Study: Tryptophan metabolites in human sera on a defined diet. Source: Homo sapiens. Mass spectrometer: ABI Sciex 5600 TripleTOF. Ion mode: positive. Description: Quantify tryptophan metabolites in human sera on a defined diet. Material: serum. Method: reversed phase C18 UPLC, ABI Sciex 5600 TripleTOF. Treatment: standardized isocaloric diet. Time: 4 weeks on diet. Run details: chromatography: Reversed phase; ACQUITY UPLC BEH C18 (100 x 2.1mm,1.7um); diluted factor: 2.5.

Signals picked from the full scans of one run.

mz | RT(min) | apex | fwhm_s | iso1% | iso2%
248.189 | 10.70 | 5.3e2 | 23 | - | -
215.151 | 10.70 | 4.2e2 | 12 | - | -
136.074 | 10.70 | 3.7e2 | 48 | - | -
331.247 | 10.70 | 2.4e2 | 28 | - | -
364.252 | 10.70 | 2.4e2 | 7 | - | -
294.275 | 10.70 | 2.3e2 | 14 | - | -
191.125 | 10.70 | 2.2e2 | 12 | - | -
199.117 | 10.70 | 2.2e2 | 9 | - | -
209.139 | 10.70 | 2.0e2 | 18 | - | -
413.262 | 10.70 | 2.0e2 | 11 | - | -
142.979 | 10.70 | 1.8e2 | 9 | - | -
343.252 | 10.70 | 1.8e2 | 12 | - | -
249.215 | 10.70 | 1.5e2 | 67 | - | -
234.117 | 10.70 | 1.5e2 | 57 | - | -
327.115 | 10.70 | 1.4e2 | 41 | - | -
267.188 | 10.70 | 1.3e2 | 25 | - | -
268.134 | 10.70 | 1.3e2 | 30 | - | -
163.091 | 10.70 | 1.3e2 | 57 | - | -
158.170 | 10.70 | 8.1e1 | 16 | - | -
185.111 | 10.70 | 6.9e1 | 34 | - | -
354.302 | 10.73 | 7.1e2 | 11 | - | -
155.122 | 10.73 | 6.5e2 | 7 | - | -
332.257 | 10.73 | 4.4e2 | 18 | - | -
383.211 | 10.73 | 4.2e2 | 16 | - | -
219.199 | 10.73 | 1.9e2 | 16 | - | -
208.152 | 10.73 | 5.8e1 | 18 | - | -
261.138 | 10.77 | 3.7e2 | 21 | - | -
319.187 | 10.81 | 8.9e2 | 9 | - | -
227.083 | 10.81 | 8.0e2 | 9 | - | -
153.106 | 10.81 | 6.6e2 | 9 | - | -
107.094 | 10.81 | 6.4e2 | 9 | - | -
135.093 | 10.81 | 5.0e2 | 9 | - | -
143.120 | 10.81 | 4.6e2 | 21 | - | -
353.236 | 10.85 | 7.6e2 | 9 | - | -
397.352 | 10.89 | 8.4e2 | 7 | - | -
308.255 | 10.89 | 4.3e2 | 23 | - | -
181.140 | 10.89 | 2.1e2 | 18 | - | -
305.191 | 10.89 | 2.1e2 | 11 | - | -
253.172 | 10.93 | 1.6e2 | 16 | - | -
208.965 | 10.93 | 1.4e2 | 28 | - | -
